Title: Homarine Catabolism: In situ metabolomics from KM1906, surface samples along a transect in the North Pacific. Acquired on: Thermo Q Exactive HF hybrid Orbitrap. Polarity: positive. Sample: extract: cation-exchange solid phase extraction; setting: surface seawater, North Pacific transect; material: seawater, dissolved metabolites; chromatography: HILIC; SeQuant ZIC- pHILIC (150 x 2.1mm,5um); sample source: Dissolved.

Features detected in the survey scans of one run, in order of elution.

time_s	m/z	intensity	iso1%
958	185.154	1.9e4	-
959	390.964	4.6e4	-
959	522.873	3.8e4	-
959	521.876	1.9e4	-
960	133.097	3.3e4	-
960	604.865	1.7e4	-
961	494.938	1.8e4	-
961	139.075	1.6e4	-
961	227.201	1.5e4	-
961	124.041	1.5e4	-
962	77.039	3.2e4	-
962	444.895	2.8e4	-
970	249.185	1.7e4	-
971	422.912	2.0e4	-
971	266.915	1.9e4	-
971	180.102	1.6e4	-
972	85.051	4.4e4	-
972	120.056	4.0e4	-
972	137.057	3.6e4	-
972	70.041	3.0e4	-
972	159.022	2.9e4	-
972	113.046	2.7e4	-
972	86.097	2.3e4	-
972	107.061	2.1e4	-
972	212.165	1.9e4	-
972	108.045	1.8e4	-
973	96.056	4.2e4	-
973	121.101	1.5e4	-
973	597.878	1.6e4	-
974	106.066	1.8e4	-
974	157.122	1.7e4	-
975	579.867	2.1e4	-
976	383.877	1.8e4	-
976	462.147	1.5e4	-
977	144.081	1.7e4	-
977	243.937	1.5e4	-
978	117.103	1.7e4	-
980	440.906	3.3e4	-
980	384.403	1.7e4	-
980	202.144	1.5e4	-
